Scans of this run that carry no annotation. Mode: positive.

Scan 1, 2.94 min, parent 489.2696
strong (above 40% of base peak) at m/z 169.1105 428.2552.
medium (10-40%) at m/z 338.1240 197.1079 175.0968 245.1123 429.2576 70.0293 155.0569 411.2278 371.2309 409.2001 170.1143 369.2275.

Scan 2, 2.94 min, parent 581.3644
strong (above 40% of base peak) at m/z 169.1108 215.1202 197.1082.
medium (10-40%) at m/z 272.1456 581.3640 155.0573 310.2006 367.2248 127.0589 385.2355 70.0294 170.1137 198.1118.
weak (below 10%) at m/z 216.1229.

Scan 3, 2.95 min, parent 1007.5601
strong (above 40% of base peak) at m/z 1007.5583 568.3082.
medium (10-40%) at m/z 511.2838 821.4547 665.3625 722.3845 569.3099 512.2864 932.5263 764.4347.
weak (below 10%) at m/z 479.2565 286.1630 822.4568 493.2725.

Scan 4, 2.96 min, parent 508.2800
strong (above 40% of base peak) at m/z 244.1490 136.0492 337.2129 217.1148 365.2094 155.0573 183.1275.
medium (10-40%) at m/z 261.1082 233.1111 120.0522 245.1117 252.1185 70.0292 338.2159.

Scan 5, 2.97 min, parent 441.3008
strong (above 40% of base peak) at m/z 183.1276 211.1249 229.1371.
medium (10-40%) at m/z 70.0292 116.0416 326.1961 86.0631 184.1311.
weak (below 10%) at m/z 212.1281 324.2170 230.1400 98.0286 126.0270.

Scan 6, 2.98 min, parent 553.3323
strong (above 40% of base peak) at m/z 229.1372 326.1962.
medium (10-40%) at m/z 200.1193 327.1987 230.1404 70.0294.
weak (below 10%) at m/z 110.0413 129.0749 86.0631 183.1280 120.0529 228.1161 155.0567 127.0595.

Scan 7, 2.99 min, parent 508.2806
strong (above 40% of base peak) at m/z 136.0492 244.1494 337.2134 217.1150 229.1373 365.2097 155.0573 183.1279.
medium (10-40%) at m/z 233.1110 261.1081 70.0293 120.0523 245.1123 252.1187.

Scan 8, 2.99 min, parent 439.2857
strong (above 40% of base peak) at m/z 183.1278 211.1250.
medium (10-40%) at m/z 229.1371 70.0292 116.0417 184.1312 86.0635 326.1961 212.1286.
weak (below 10%) at m/z 324.2163 230.1403 98.0288 439.2861.

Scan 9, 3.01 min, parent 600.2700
strong (above 40% of base peak) at m/z 86.0631 171.0538 338.1249 197.1083 129.0750 209.0729 189.0663 70.0293 183.1278 181.0756 102.0241 155.0567 120.0530 143.0928.

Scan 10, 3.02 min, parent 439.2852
strong (above 40% of base peak) at m/z 183.1276 211.1249.
medium (10-40%) at m/z 229.1369 116.0415 70.0291 86.0632 184.1312 212.1279.
weak (below 10%) at m/z 326.1962 324.2172 98.0290 230.1401 126.0273.

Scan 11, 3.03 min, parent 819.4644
strong (above 40% of base peak) at m/z 213.1046 409.2013 508.2733.
medium (10-40%) at m/z 381.2054 607.3453 509.2755 480.2783 214.1072 410.2041 169.1108 310.1282.
weak (below 10%) at m/z 608.3467 197.1085 296.1843.

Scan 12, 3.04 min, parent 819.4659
strong (above 40% of base peak) at m/z 213.1046 508.2733 409.2015.
medium (10-40%) at m/z 381.2053 607.3433 509.2755 480.2768 214.1074 410.2030 169.1105 310.1279.
weak (below 10%) at m/z 608.3467 197.1084 116.0414.

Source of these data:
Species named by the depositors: Skin microbe isolates
Acquired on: impact HD
Study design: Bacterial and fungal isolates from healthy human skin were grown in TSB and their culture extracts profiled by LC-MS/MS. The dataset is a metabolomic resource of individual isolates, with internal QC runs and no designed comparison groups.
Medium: TSB
Setting: human skin isolate
Extract: SPE HLB, 100% MeOH elution
Material: culture extract of skin isolate
Study: Human Skin Microbiome Isolates
Repository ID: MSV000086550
